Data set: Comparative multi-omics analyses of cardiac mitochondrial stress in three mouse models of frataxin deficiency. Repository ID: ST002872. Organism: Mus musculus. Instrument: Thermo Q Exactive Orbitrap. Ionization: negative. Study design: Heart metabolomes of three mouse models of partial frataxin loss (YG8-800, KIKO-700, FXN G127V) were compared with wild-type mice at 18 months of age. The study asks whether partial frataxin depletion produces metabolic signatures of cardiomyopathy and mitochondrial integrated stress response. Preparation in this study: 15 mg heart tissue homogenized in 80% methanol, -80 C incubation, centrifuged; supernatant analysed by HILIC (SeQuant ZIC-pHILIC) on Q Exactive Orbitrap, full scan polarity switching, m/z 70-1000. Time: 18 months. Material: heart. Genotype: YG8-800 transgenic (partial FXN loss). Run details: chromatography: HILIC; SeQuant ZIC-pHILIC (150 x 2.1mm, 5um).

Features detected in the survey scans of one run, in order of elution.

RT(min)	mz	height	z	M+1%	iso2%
10.37	937.102	1.4e5	2	155	-
10.37	182.032	1.2e5	-	-	-
10.37	93.972	6.9e4	-	-	-
10.37	503.042	6.8e4	-	-	-
10.37	303.058	6.3e4	-	-	-
10.37	119.038	5.1e4	-	-	-
10.37	121.031	4.9e4	-	-	-
10.39	81.953	1.4e5	-	-	-
10.39	279.053	1.1e5	-	-	-
10.39	166.013	8.7e4	-	-	-
10.41	106.981	1.9e5	-	-	-
10.41	875.594	1.5e5	-	-	-
10.41	293.039	1.5e5	-	-	-
10.41	123.672	1.2e5	-	-	-
10.41	124.343	1.1e5	-	-	-
10.43	874.596	1.4e5	-	-	-
10.43	813.586	9.2e4	-	-	-
10.43	938.600	6.5e4	-	-	-
10.43	628.059	5.3e4	-	-	-
10.43	753.073	5.0e4	-	-	-
10.43	97.125	2.7e4	-	-	-
10.43	89.007	2.4e4	-	-	-
10.45	253.013	1.5e5	-	-	-
10.45	93.972	1.2e5	-	-	-
10.45	83.234	5.3e4	-	-	-
10.45	252.015	4.3e4	-	-	-
10.46	107.996	2.4e5	-	-	-
10.46	145.050	1.6e5	-	-	-
10.46	205.071	1.3e5	-	-	-
10.46	151.040	1.0e5	-	-	-
10.48	811.587	1.7e5	1	62	-
10.48	121.039	8.0e4	-	-	-
10.50	936.602	1.9e5	-	-	-
10.50	304.071	1.2e5	-	-	-
10.50	200.997	1.1e5	-	-	-
10.50	938.100	8.9e4	-	-	-
10.50	401.130	3.0e4	-	-	-
10.52	394.102	1.9e5	-	-	-
10.52	101.072	1.5e5	-	-	-
10.52	123.009	8.1e4	-	-	-
10.52	311.037	7.2e4	-	-	-
10.54	214.048	3.2e5	-	-	-
10.54	122.025	2.8e5	-	-	-
10.54	466.123	1.9e5	-	-	-
10.54	283.030	1.8e5	-	-	-
10.54	207.044	1.1e5	-	-	-
10.54	182.986	8.8e4	-	-	-
10.54	107.025	8.2e4	-	-	-
10.54	97.041	6.2e4	-	-	-
10.56	227.065	3.3e5	-	-	-
10.56	256.050	3.1e5	-	-	-
10.56	145.073	1.3e5	-	-	-
10.56	646.047	9.6e4	-	-	-
10.56	771.061	7.8e4	-	-	-
10.56	101.061	6.3e4	-	-	-
10.56	244.986	6.0e4	-	-	-
10.56	239.003	6.0e4	-	-	-
10.56	896.076	5.9e4	-	-	-
10.56	282.033	2.8e4	-	-	-
10.58	503.112	2.9e5	1	22	14
10.58	415.102	2.6e5	-	-	-
10.58	521.033	2.2e5	-	-	-
10.58	313.113	2.2e5	-	-	-
10.58	103.004	1.6e5	-	-	-
10.58	156.001	8.6e4	-	-	-
10.58	286.978	8.0e4	-	-	-
10.58	167.044	7.5e4	-	-	-
10.58	208.057	5.6e4	-	-	-
10.58	156.998	5.2e4	-	-	-
10.58	164.072	4.7e4	-	-	-
10.58	202.036	4.4e4	-	-	-
10.58	155.071	4.3e4	-	-	-
10.60	403.555	2.4e5	2	57	-
10.60	272.089	2.2e5	-	-	-
10.60	228.099	1.3e5	-	-	-
10.60	290.088	1.2e5	-	-	-
10.60	335.095	1.0e5	-	-	-
10.60	439.055	9.4e4	-	-	-
10.60	379.135	7.4e4	-	-	-
10.60	136.991	7.3e4	-	-	-
10.60	543.015	6.7e4	-	-	-
10.60	316.981	5.5e4	-	-	-
10.60	396.018	5.4e4	-	-	-
10.60	217.003	5.0e4	-	-	-
10.60	632.104	4.9e4	-	-	-
10.60	279.077	4.7e4	-	-	-
10.60	808.118	4.3e4	-	-	-
10.60	87.045	3.6e4	-	-	-
10.60	482.192	3.6e4	-	-	-
10.60	126.056	3.6e4	-	-	-
10.60	145.087	3.4e4	-	-	-
10.60	668.029	3.4e4	-	-	-
10.60	391.021	3.0e4	-	-	-
10.60	243.087	2.8e4	-	-	-
10.62	183.035	1.4e5	-	-	-
10.62	418.000	1.2e5	-	-	-
10.62	433.113	1.1e5	-	-	-
10.62	116.929	1.0e5	-	-	-
10.62	529.071	8.8e4	-	-	-
10.62	654.086	8.4e4	-	-	-
10.62	288.120	6.6e4	-	-	-
10.62	215.056	5.8e4	-	-	-
10.62	489.194	5.5e4	-	-	-
10.62	241.217	3.3e4	-	-	-
10.62	178.051	3.2e4	-	-	-
10.64	203.020	1.9e5	-	-	-
10.64	173.082	1.3e5	-	-	-
10.64	319.027	9.5e4	-	-	-
10.64	350.017	7.3e4	-	-	-
10.64	205.017	6.8e4	-	-	-
10.64	357.178	6.1e4	-	-	-
10.64	494.058	5.8e4	-	-	-
10.64	150.991	5.4e4	-	-	-
10.64	235.990	4.5e4	-	-	-
10.64	298.972	4.1e4	-	-	-
10.64	125.900	3.2e4	-	-	-
10.64	254.034	2.8e4	-	-	-
10.66	297.972	3.2e5	-	-	-
10.66	183.963	1.4e5	-	-	-
10.66	372.971	1.1e5	-	-	-
10.66	326.065	6.9e4	-	-	-
10.66	235.953	5.5e4	-	-	-
10.66	456.086	5.3e4	-	-	-
10.66	345.998	4.1e4	-	-	-
10.66	583.087	3.9e4	-	-	-
10.66	299.969	3.7e4	-	-	-
10.66	257.972	3.5e4	-	-	-
10.66	195.906	3.3e4	-	-	-
10.66	345.071	2.9e4	-	-	-
10.66	219.098	2.8e4	-	-	-
10.68	343.124	2.9e5	1	15	-
10.68	194.906	2.1e5	-	-	-
10.68	324.016	1.1e5	-	-	-
10.68	328.962	4.4e4	-	-	-
10.68	150.001	4.3e4	-	-	-
10.68	168.005	4.1e4	-	-	-
10.68	406.120	3.7e4	-	-	-
10.68	149.024	3.7e4	-	-	-
10.68	403.145	3.5e4	-	-	-
10.68	375.949	3.4e4	-	-	-
10.68	291.044	3.3e4	-	-	-
10.68	406.902	3.2e4	-	-	-
10.68	189.031	2.7e4	-	-	-
10.68	371.974	2.3e4	-	-	-
10.68	165.067	2.3e4	-	-	-
10.70	122.976	2.9e5	-	-	-
10.70	458.073	1.5e5	-	-	-
10.70	312.998	1.1e5	-	-	-
10.70	140.986	1.1e5	-	-	-
10.70	455.108	1.0e5	-	-	-
10.70	284.941	8.2e4	-	-	-
10.70	305.011	6.4e4	-	-	-
10.70	419.097	5.3e4	-	-	-
10.70	112.972	5.1e4	-	-	-
10.70	278.043	4.8e4	-	-	-
10.70	256.960	3.0e4	-	-	-
10.70	912.129	3.0e4	-	-	-
10.72	140.072	2.4e5	-	-	-
10.72	166.029	2.1e5	-	-	-
10.72	184.061	1.8e5	-	-	-
10.72	300.039	1.5e5	-	-	-
10.72	127.999	1.3e5	-	-	-
10.72	189.005	1.1e5	-	-	-
10.72	809.097	1.1e5	-	-	-
10.72	138.971	7.1e4	-	-	-
10.72	137.892	6.2e4	-	-	-
10.72	334.991	4.7e4	-	-	-
10.72	164.994	4.0e4	-	-	-
10.72	139.999	3.6e4	-	-	-
10.72	89.044	3.5e4	-	-	-
10.72	155.035	3.2e4	-	-	-
10.72	149.988	3.0e4	-	-	-
10.72	112.023	2.6e4	-	-	-
10.74	159.041	2.7e5	-	-	-
10.74	133.014	1.6e5	-	-	-
10.74	71.014	1.3e5	-	-	-
10.74	293.997	1.3e5	-	-	-
10.74	137.987	9.9e4	-	-	-
10.74	390.981	7.6e4	-	-	-
10.74	132.900	7.1e4	-	-	-
10.74	204.033	7.0e4	-	-	-
10.74	350.114	6.9e4	-	-	-
10.74	88.988	6.5e4	-	-	-
10.74	134.865	5.1e4	-	-	-
10.74	132.030	5.1e4	-	-	-
10.74	152.002	4.5e4	-	-	-
10.74	100.961	3.7e4	-	-	-
10.74	331.055	3.4e4	-	-	-
10.74	118.969	3.3e4	-	-	-
10.77	132.954	3.2e5	-	-	-
10.77	242.034	1.7e5	-	-	-
10.77	132.868	1.1e5	-	-	-
10.77	354.956	1.0e5	-	-	-
10.77	139.007	7.7e4	-	-	-
10.77	353.048	5.4e4	-	-	-
10.77	162.041	5.4e4	-	-	-
10.77	164.028	4.1e4	-	-	-
10.77	124.991	3.7e4	-	-	-
10.77	203.056	3.4e4	-	-	-
10.77	238.108	3.1e4	-	-	-
10.79	146.046	2.9e5	-	-	-
10.79	135.895	1.5e5	-	-	-
10.79	226.012	1.3e5	-	-	-
10.79	258.968	1.2e5	-	-	-
10.79	206.030	1.0e5	-	-	-
10.79	147.041	9.0e4	-	-	-
10.79	425.049	6.8e4	-	-	-
10.79	423.050	6.5e4	-	-	-
10.79	167.837	6.0e4	-	-	-
10.79	166.018	5.0e4	-	-	-
10.79	309.102	4.5e4	-	-	-
10.79	399.026	4.3e4	-	-	-
10.79	283.030	4.3e4	-	-	-
10.79	210.033	3.9e4	-	-	-
10.81	343.091	3.2e5	1	18	38
10.81	111.020	3.0e5	-	-	-
10.81	215.033	2.4e5	-	-	-
10.81	176.056	2.3e5	-	-	-
10.81	258.065	2.1e5	-	-	-
10.81	169.020	1.8e5	-	-	-
10.81	264.109	1.5e5	-	-	-
10.81	305.099	1.4e5	-	-	-
10.81	201.077	1.3e5	-	-	-
10.81	217.083	1.2e5	-	-	-
10.81	160.061	1.2e5	-	-	-
10.81	132.043	1.2e5	-	-	-
10.81	305.064	1.2e5	-	-	-
10.81	118.918	1.1e5	-	-	-
10.81	217.030	8.2e4	-	-	-
10.81	245.114	7.9e4	-	-	-
10.81	174.947	7.7e4	-	-	-
10.81	203.092	7.4e4	-	-	-
10.81	242.103	6.1e4	-	-	-
10.81	197.033	6.1e4	-	-	-
10.81	169.834	5.8e4	-	-	-
10.81	243.098	5.7e4	-	-	-
10.81	212.883	5.2e4	-	-	-
10.81	337.053	5.2e4	-	-	-
10.81	214.012	4.5e4	-	-	-
10.81	228.009	4.4e4	-	-	-
10.81	160.025	4.2e4	-	-	-
10.83	116.046	3.0e5	-	-	-
10.83	275.054	2.3e5	-	-	-
10.83	542.071	2.3e5	-	-	-
10.83	154.869	1.6e5	-	-	-
10.83	244.023	1.1e5	-	-	-
10.83	116.972	1.0e5	-	-	-
10.83	188.093	9.8e4	-	-	-
10.83	277.051	7.6e4	-	-	-
10.83	347.074	7.2e4	-	-	-
10.83	317.064	7.0e4	-	-	-
10.83	130.015	6.8e4	-	-	-
10.83	320.092	6.6e4	-	-	-
10.83	300.085	5.7e4	-	-	-
10.83	176.961	5.6e4	-	-	-
10.83	83.014	4.7e4	-	-	-
10.83	220.082	4.1e4	-	-	-
10.83	119.030	3.0e4	-	-	-
10.85	229.083	2.6e5	-	-	-
10.85	73.570	1.9e5	-	-	-
10.85	152.023	1.7e5	-	-	-
10.85	212.928	1.4e5	-	-	-
10.85	288.909	1.2e5	-	-	-
10.85	166.039	1.2e5	-	-	-
10.85	270.065	1.0e5	-	-	-
10.85	142.998	8.4e4	-	-	-
10.85	73.569	8.1e4	-	-	-
10.85	77.566	7.8e4	-	-	-
10.85	362.103	7.5e4	-	-	-
10.85	302.082	7.2e4	-	-	-
10.85	202.083	6.8e4	-	-	-
10.85	376.101	6.8e4	-	-	-
10.85	232.924	5.9e4	-	-	-
10.85	168.043	5.8e4	-	-	-
10.85	213.017	5.8e4	-	-	-
10.85	195.976	5.5e4	-	-	-
10.85	260.089	5.4e4	-	-	-
10.85	601.077	5.0e4	-	-	-
10.85	196.065	4.4e4	-	-	-
10.85	154.993	4.2e4	-	-	-
10.85	96.973	3.8e4	-	-	-
10.87	321.130	3.1e5	-	-	-
10.87	94.990	2.0e5	-	-	-
10.87	77.567	1.9e5	-	-	-
10.87	286.912	1.9e5	-	-	-
10.87	248.054	1.6e5	-	-	-
10.87	211.931	1.3e5	-	-	-
10.87	469.123	1.1e5	-	-	-
10.87	174.964	1.0e5	-	-	-
10.87	324.123	9.8e4	-	-	-
10.87	89.021	9.6e4	-	-	-
10.87	558.064	8.6e4	-	-	-
10.87	132.946	7.8e4	-	-	-
10.87	135.945	7.8e4	-	-	-
10.87	70.946	7.5e4	-	-	-
10.87	246.978	6.4e4	-	-	-
10.87	164.035	6.2e4	-	-	-
10.87	174.953	5.8e4	-	-	-
10.87	372.118	5.6e4	-	-	-
10.87	347.103	5.5e4	-	-	-
10.87	77.789	5.0e4	-	-	-
10.87	205.046	4.5e4	-	-	-
10.87	142.014	4.0e4	-	-	-
10.87	73.681	3.7e4	-	-	-
10.87	108.902	3.6e4	-	-	-
10.87	95.976	3.0e4	-	-	-
10.89	94.925	2.6e5	-	-	-
10.89	877.157	1.6e5	1	41	-
10.89	172.958	1.5e5	-	-	-
10.89	207.015	1.3e5	-	-	-
10.89	208.986	1.2e5	-	-	-
10.89	169.098	1.1e5	-	-	-
10.89	282.065	1.0e5	-	-	-
10.89	311.038	9.8e4	-	-	-
10.89	252.941	9.3e4	-	-	-
10.89	198.954	7.9e4	-	-	-
10.89	339.063	6.8e4	-	-	-
10.89	97.973	6.5e4	-	-	-
10.89	198.054	6.3e4	-	-	-
10.89	96.922	5.9e4	-	-	-
10.89	112.015	5.8e4	-	-	-
10.89	72.943	5.7e4	-	-	-
10.89	170.057	5.7e4	-	-	-
10.89	142.973	5.3e4	-	-	-
10.89	140.976	5.3e4	-	-	-
10.89	142.917	4.4e4	-	-	-
10.89	128.010	3.7e4	-	-	-
10.89	137.940	3.6e4	-	-	-
10.91	192.023	2.6e5	1	20	-
10.91	72.009	2.6e5	-	-	-
10.91	421.035	1.9e5	-	-	-
10.91	423.033	1.9e5	-	-	-
10.91	142.009	1.8e5	-	-	-
10.91	152.996	1.5e5	-	-	-
10.91	158.082	9.4e4	-	-	-
10.91	96.987	8.3e4	-	-	-
10.91	105.032	7.6e4	-	-	-
10.91	250.093	7.2e4	-	-	-
10.91	318.042	7.1e4	-	-	-
10.91	417.179	7.0e4	-	-	-
10.91	286.070	6.6e4	-	-	-
10.91	678.096	5.2e4	-	-	-
10.91	229.072	5.0e4	-	-	-
10.91	125.007	4.8e4	-	-	-
10.91	138.031	4.2e4	-	-	-
10.91	172.098	3.0e4	-	-	-
10.93	99.009	3.2e5	-	-	-
10.93	237.124	3.0e5	1	15	-
10.93	152.872	2.3e5	-	-	-
10.93	273.101	1.2e5	-	-	-
10.93	183.006	8.6e4	-	-	-
10.93	272.007	7.9e4	-	-	-
10.93	115.015	7.8e4	-	-	-
10.93	125.001	7.2e4	-	-	-
10.93	218.049	6.9e4	-	-	-
10.93	185.082	6.6e4	-	-	-
10.93	158.021	5.8e4	-	-	-
10.93	556.165	5.4e4	-	-	-
10.93	170.082	5.2e4	-	-	-
10.93	174.080	5.1e4	-	-	-
10.93	187.097	5.0e4	-	-	-
10.93	172.061	4.0e4	-	-	-
10.95	318.076	2.6e5	1	29	-
10.95	173.009	2.5e5	-	-	-
10.95	161.009	2.4e5	-	-	-
10.95	170.024	1.4e5	-	-	-
10.95	214.996	1.2e5	-	-	-
10.95	190.035	1.0e5	-	-	-
10.95	269.014	9.0e4	-	-	-
10.95	209.067	8.6e4	-	-	-
10.95	91.029	8.5e4	-	-	-
10.95	299.025	7.8e4	-	-	-
10.95	157.062	6.4e4	-	-	-
10.95	172.021	5.2e4	-	-	-
10.95	214.072	5.2e4	-	-	-
10.95	162.077	4.6e4	-	-	-
10.95	174.095	4.4e4	-	-	-
10.95	203.056	3.9e4	-	-	-
10.95	191.010	3.8e4	-	-	-
10.95	193.035	3.7e4	-	-	-
10.95	163.040	3.4e4	-	-	-
10.95	212.979	3.3e4	-	-	-
10.97	103.040	2.8e5	-	-	-
10.97	294.993	2.4e5	-	-	-
10.97	561.111	1.3e5	-	-	-
10.97	389.144	1.1e5	-	-	-
10.97	156.067	1.1e5	-	-	-
10.97	161.994	1.1e5	-	-	-
10.97	159.066	1.0e5	-	-	-
10.97	189.077	8.3e4	-	-	-
10.97	837.197	7.8e4	-	-	-
10.97	173.045	6.5e4	-	-	-
10.97	187.061	5.5e4	-	-	-
10.97	216.993	4.9e4	-	-	-
10.97	138.982	4.7e4	-	-	-
10.97	348.087	4.6e4	-	-	-
10.97	168.005	4.3e4	-	-	-
10.97	138.056	3.6e4	-	-	-
10.97	150.056	3.2e4	-	-	-
10.97	334.055	2.7e4	-	-	-
